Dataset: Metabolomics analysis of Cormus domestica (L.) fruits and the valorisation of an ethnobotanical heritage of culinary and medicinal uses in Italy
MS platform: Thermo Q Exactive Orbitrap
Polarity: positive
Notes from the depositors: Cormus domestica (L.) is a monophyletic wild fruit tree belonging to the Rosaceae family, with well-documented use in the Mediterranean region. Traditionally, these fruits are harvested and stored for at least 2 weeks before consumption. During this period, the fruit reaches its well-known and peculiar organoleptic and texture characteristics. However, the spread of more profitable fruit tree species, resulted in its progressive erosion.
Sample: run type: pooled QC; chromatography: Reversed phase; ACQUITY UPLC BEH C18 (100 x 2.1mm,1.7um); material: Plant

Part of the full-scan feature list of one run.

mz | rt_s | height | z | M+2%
715.489 | 643 | 1.1e6 | - | -
671.469 | 643 | 2.5e6 | - | -
240.232 | 643 | 1.2e6 | - | -
441.888 | 643 | 5.8e6 | 2 | -
247.242 | 643 | 5.7e6 | 1 | -
76.064 | 643 | 4.7e6 | - | -
70.568 | 643 | 4.3e6 | - | -
582.523 | 643 | 4.0e6 | 2 | -
394.193 | 643 | 3.2e6 | - | -
723.660 | 643 | 3.1e6 | 2 | -
73.239 | 643 | 2.3e6 | - | -
198.185 | 643 | 2.1e6 | - | -
381.207 | 643 | 2.0e6 | - | -
928.772 | 643 | 1.8e6 | 1 | -
212.201 | 643 | 1.5e6 | - | -
631.525 | 643 | 1.4e6 | - | -
362.219 | 643 | 1.3e6 | - | -
184.169 | 643 | 1.2e6 | - | -
590.430 | 643 | 1.2e6 | - | -
338.198 | 643 | 1.2e6 | - | -
386.199 | 643 | 1.1e6 | - | -
76.315 | 643 | 1.0e6 | - | -
390.197 | 644 | 9.1e6 | 1 | 52
647.502 | 644 | 5.4e6 | 1 | 14
440.235 | 644 | 4.2e6 | 1 | -
434.218 | 644 | 3.5e6 | - | -
350.253 | 644 | 3.4e6 | 1 | 24
226.216 | 644 | 2.3e6 | - | -
502.206 | 644 | 2.2e6 | - | -
325.321 | 644 | 1.9e6 | - | -
677.479 | 644 | 1.7e6 | 1 | -
306.855 | 644 | 1.6e6 | - | -
301.699 | 644 | 1.4e6 | - | -
279.989 | 644 | 1.4e6 | - | -
284.597 | 644 | 1.3e6 | - | -
314.325 | 644 | 1.2e6 | - | -
314.305 | 644 | 1.1e6 | - | -
418.241 | 644 | 1.1e6 | - | -
632.527 | 644 | 1.0e6 | - | -
361.235 | 644 | 5.1e6 | 1 | -
519.344 | 644 | 4.5e6 | 1 | -
382.203 | 644 | 3.5e6 | 1 | 74
356.279 | 644 | 3.4e6 | - | -
382.279 | 644 | 3.2e6 | 1 | -
800.614 | 644 | 1.9e6 | 1 | -
305.279 | 644 | 1.7e6 | - | -
437.341 | 644 | 1.3e6 | - | -
497.362 | 644 | 1.0e6 | - | -
341.353 | 644 | 5.0e6 | 1 | -
633.454 | 644 | 1.6e6 | 1 | -
628.499 | 644 | 1.1e6 | - | -
355.281 | 645 | 1.0e6 | - | -
447.344 | 645 | 2.4e6 | 1 | -
634.537 | 645 | 1.6e6 | 1 | -
447.269 | 645 | 1.0e6 | - | -
331.284 | 646 | 2.4e6 | - | -
415.236 | 646 | 2.3e6 | - | -
339.289 | 646 | 2.3e6 | 1 | -
357.299 | 646 | 2.1e6 | 1 | -
421.253 | 646 | 2.0e6 | 1 | -
348.310 | 646 | 1.3e6 | - | -
441.252 | 646 | 1.3e6 | - | -
313.273 | 646 | 1.1e6 | - | -
573.532 | 646 | 2.2e6 | 1 | -
347.255 | 647 | 1.7e6 | - | -
325.211 | 648 | 7.0e6 | 1 | -
319.194 | 648 | 4.3e6 | 1 | -
343.161 | 648 | 2.6e6 | 1 | 56
365.200 | 648 | 2.4e6 | 1 | -
393.198 | 648 | 1.9e6 | 1 | -
351.220 | 648 | 1.8e6 | 1 | -
335.243 | 648 | 1.5e6 | 1 | -
387.181 | 648 | 1.3e6 | - | -
335.166 | 648 | 1.2e6 | - | -
337.167 | 648 | 1.0e6 | - | -
249.185 | 648 | 5.4e6 | 1 | -
361.234 | 648 | 4.4e6 | 1 | -
356.279 | 648 | 2.2e6 | 1 | -
384.310 | 648 | 1.4e6 | 1 | -
483.380 | 648 | 2.9e6 | 1 | -
589.427 | 648 | 1.3e6 | 1 | -
545.401 | 649 | 1.8e6 | - | -
395.255 | 649 | 1.9e6 | 1 | -
308.294 | 649 | 6.4e6 | 1 | -
369.297 | 649 | 4.9e6 | 1 | -
413.323 | 649 | 4.6e6 | 1 | -
457.349 | 649 | 4.0e6 | 1 | -
325.271 | 649 | 3.5e6 | 1 | -
357.299 | 649 | 2.2e6 | 1 | -
374.326 | 649 | 2.0e6 | - | -
441.252 | 649 | 2.0e6 | 1 | -
447.269 | 649 | 1.6e6 | 1 | -
337.271 | 650 | 1.2e6 | - | -
292.261 | 650 | 5.1e6 | 1 | -
270.279 | 650 | 4.1e6 | - | -
509.360 | 650 | 2.4e6 | 1 | -
228.195 | 651 | 5.7e6 | 1 | -
250.177 | 651 | 3.7e6 | 1 | -
466.534 | 651 | 2.3e6 | 1 | -
104.107 | 652 | 4.7e6 | - | -
367.281 | 652 | 1.5e6 | 1 | -
475.412 | 652 | 1.6e6 | 1 | -
524.371 | 652 | 1.2e6 | 1 | -
149.023 | 653 | 1.2e6 | - | -
377.211 | 653 | 1.1e6 | - | -
296.295 | 653 | 7.9e6 | 1 | -
406.328 | 653 | 1.9e6 | 1 | -
305.245 | 653 | 1.4e6 | 1 | -
323.255 | 654 | 2.2e6 | - | -
408.308 | 655 | 6.1e6 | 1 | -
228.195 | 655 | 3.2e6 | 1 | -
250.177 | 655 | 2.6e6 | - | -
339.287 | 655 | 1.0e6 | - | -
406.252 | 655 | 1.1e6 | 1 | -
379.318 | 655 | 4.0e6 | 1 | -
306.276 | 656 | 3.9e6 | 1 | -
284.294 | 656 | 3.6e6 | 1 | -
417.370 | 656 | 3.2e6 | 1 | -
349.271 | 657 | 2.1e6 | 1 | -
413.302 | 658 | 9.2e6 | 1 | -
408.347 | 658 | 1.5e6 | 1 | -
429.276 | 658 | 1.4e6 | - | -
327.220 | 658 | 2.6e6 | 1 | -
625.587 | 658 | 1.6e6 | 1 | -
341.200 | 658 | 1.5e6 | - | -
447.380 | 659 | 1.4e6 | 1 | -
515.391 | 659 | 1.2e6 | 1 | -
471.365 | 659 | 1.4e6 | 1 | -
141.958 | 659 | 1.2e6 | - | -
427.339 | 659 | 1.3e6 | - | -
467.243 | 659 | 1.2e6 | 1 | -
383.313 | 659 | 1.0e6 | - | -
381.297 | 661 | 2.1e6 | 1 | -
321.210 | 661 | 1.6e6 | - | -
353.236 | 661 | 2.1e6 | 1 | -
367.215 | 661 | 1.9e6 | - | -
722.568 | 662 | 1.3e6 | 1 | -
466.352 | 662 | 1.3e6 | - | -
395.214 | 662 | 1.0e6 | - | -
163.039 | 662 | 9.6e6 | 1 | -
464.373 | 662 | 9.1e6 | 1 | 5
181.049 | 662 | 9.0e6 | 1 | -
279.159 | 662 | 6.5e6 | 1 | -
475.236 | 662 | 6.0e6 | 1 | -
422.326 | 662 | 3.2e6 | 1 | -
121.028 | 662 | 2.3e6 | - | -
508.581 | 662 | 2.2e6 | 1 | -
167.033 | 662 | 2.1e6 | - | -
549.240 | 662 | 2.0e6 | 1 | -
507.262 | 662 | 2.0e6 | 1 | -
103.315 | 662 | 1.7e6 | - | -
499.202 | 662 | 1.7e6 | 1 | 59
113.132 | 662 | 1.6e6 | - | -
478.388 | 662 | 1.4e6 | - | -
819.516 | 662 | 1.4e6 | - | -
89.280 | 662 | 1.4e6 | - | -
798.587 | 662 | 1.3e6 | 1 | -
89.282 | 662 | 1.2e6 | - | -
491.285 | 662 | 1.2e6 | 1 | -
459.258 | 662 | 1.1e6 | - | -
410.257 | 662 | 1.4e6 | - | -
71.086 | 662 | 1.4e6 | - | -
400.341 | 663 | 2.3e6 | - | -
402.358 | 663 | 2.1e6 | - | -
400.272 | 663 | 1.7e6 | 2 | -
87.061 | 663 | 1.1e6 | - | -
71.084 | 663 | 1.0e6 | - | -
461.284 | 663 | 9.1e6 | 1 | 5
455.267 | 663 | 7.3e6 | 1 | -
430.388 | 663 | 4.7e6 | 1 | -
259.190 | 663 | 3.6e6 | 1 | -
129.055 | 663 | 2.2e6 | - | -
439.357 | 663 | 2.2e6 | 1 | -
143.070 | 663 | 1.8e6 | - | -
439.290 | 663 | 1.8e6 | 1 | -
479.234 | 663 | 1.6e6 | - | -
147.065 | 663 | 1.5e6 | - | -
390.289 | 663 | 1.4e6 | - | -
101.060 | 663 | 1.2e6 | - | -
273.206 | 663 | 1.2e6 | - | -
521.359 | 663 | 1.2e6 | - | -
175.096 | 663 | 1.1e6 | - | -
529.272 | 663 | 1.0e6 | - | -
471.240 | 663 | 1.0e6 | - | -
409.271 | 663 | 8.2e6 | 1 | 7
432.368 | 663 | 2.9e6 | 1 | -
98.323 | 663 | 1.5e6 | - | -
781.543 | 664 | 1.5e6 | 1 | -
737.517 | 664 | 2.2e6 | 1 | -
640.587 | 664 | 1.1e6 | 1 | -
732.561 | 664 | 1.0e6 | 1 | -
688.535 | 664 | 1.2e6 | - | -
693.491 | 665 | 2.9e6 | 1 | -
649.464 | 665 | 5.0e6 | 1 | -
644.509 | 665 | 1.1e6 | 1 | -
605.438 | 665 | 5.8e6 | 1 | -
473.360 | 665 | 2.0e6 | 1 | -
600.483 | 665 | 1.4e6 | 1 | -
561.412 | 665 | 5.6e6 | 1 | 7
517.386 | 665 | 4.8e6 | 1 | -
